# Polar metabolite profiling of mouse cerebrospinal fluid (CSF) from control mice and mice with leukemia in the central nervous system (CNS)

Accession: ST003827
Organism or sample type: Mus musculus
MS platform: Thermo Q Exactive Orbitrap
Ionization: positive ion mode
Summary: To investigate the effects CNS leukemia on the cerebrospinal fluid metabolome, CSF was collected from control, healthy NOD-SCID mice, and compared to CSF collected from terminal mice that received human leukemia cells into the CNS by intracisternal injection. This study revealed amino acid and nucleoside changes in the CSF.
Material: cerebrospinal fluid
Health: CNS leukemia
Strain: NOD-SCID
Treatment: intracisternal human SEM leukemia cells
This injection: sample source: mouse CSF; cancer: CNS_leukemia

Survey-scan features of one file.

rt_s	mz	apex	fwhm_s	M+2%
573	254.065	2.8e5	25	-
575	245.076	2.9e6	16	-
575	236.123	9.0e5	16	-
575	247.044	6.3e5	11	-
575	124.087	6.2e5	127	-
575	285.069	4.5e5	16	-
575	331.065	3.7e5	14	-
575	160.108	3.7e5	18	-
575	113.034	2.6e5	11	-
576	130.159	7.6e5	465	-
576	369.053	7.6e5	25	-
576	145.060	5.1e5	19	-
576	210.087	3.8e5	22	-
576	162.081	3.5e5	14	-
576	120.044	3.3e5	8	-
576	301.066	2.7e5	11	-
578	229.081	1.3e6	16	-
578	316.102	9.2e5	19	-
578	438.123	7.5e5	21	-
578	267.097	7.3e5	24	-
578	327.070	5.0e5	24	-
578	358.123	4.1e5	53	-
578	376.123	3.7e5	30	-
578	398.128	3.7e5	45	-
578	234.060	3.6e5	25	-
578	372.092	3.6e5	35	-
578	361.123	3.5e5	59	-
578	424.144	2.9e5	24	-
578	341.097	2.8e5	14	-
579	298.112	2.1e6	29	-
579	399.143	1.7e6	16	-
579	366.102	1.3e6	32	-
579	239.066	1.2e6	46	-
579	344.217	1.1e6	27	-
579	375.091	8.8e5	32	-
579	205.118	8.6e5	29	-
579	329.097	5.8e5	27	-
579	426.160	5.3e5	19	-
579	428.274	4.4e5	103	-
579	231.061	4.2e5	10	-
579	122.060	3.5e5	32	-
579	211.071	3.3e5	29	-
579	440.139	3.3e5	10	-
579	315.118	3.2e5	27	-
579	197.055	3.1e5	22	-
579	312.128	2.9e5	8	-
579	351.139	2.8e5	22	-
579	152.070	2.6e5	11	-
581	219.097	1.6e6	16	-
581	290.097	1.6e6	14	-
581	342.138	9.5e5	10	-
581	167.154	7.5e5	409	-
581	266.123	6.9e5	14	-
581	263.123	4.8e5	25	-
581	339.102	4.3e5	45	-
581	312.071	3.2e5	18	-
581	300.070	3.1e5	25	-
581	338.144	3.1e5	10	-
581	357.081	2.9e5	122	-
581	311.087	2.9e5	16	-
581	262.103	2.5e5	14	-
583	76.039	2.5e6	14	-
583	110.057	1.7e6	13	-
583	280.102	1.5e6	51	-
583	150.076	1.1e6	18	-
583	452.139	5.5e5	29	-
583	252.072	5.4e5	10	-
583	88.039	3.9e5	14	-
583	116.126	3.8e5	110	-
583	209.044	3.1e5	13	-
583	198.123	3.1e5	57	-
583	432.170	3.0e5	19	-
583	186.123	2.8e5	29	-
583	306.117	2.8e5	16	-
583	176.082	2.8e5	41	-
583	168.029	2.7e5	8	-
584	238.092	2.7e6	21	-
584	175.071	1.0e6	13	-
584	418.097	5.9e5	29	-
584	344.097	5.7e5	35	-
584	316.064	5.5e5	29	-
584	379.134	3.2e5	29	-
584	125.107	3.1e5	75	-
584	122.087	3.0e5	21	-
584	429.061	2.6e5	13	-
584	294.054	2.6e5	21	-
584	361.075	2.4e5	19	-
586	216.063	6.6e5	13	-
586	433.094	4.8e5	35	-
587	377.118	1.1e6	25	-
587	359.108	8.8e5	27	-
587	333.168	4.4e5	32	-
589	75.100	2.0e6	272	-
589	252.107	1.8e6	29	-
589	436.264	1.7e6	16	-
589	242.076	1.0e6	13	-
589	318.081	1.0e6	30	-
589	164.092	8.7e5	14	-
589	283.186	8.3e5	24	-
589	130.086	6.2e5	108	-
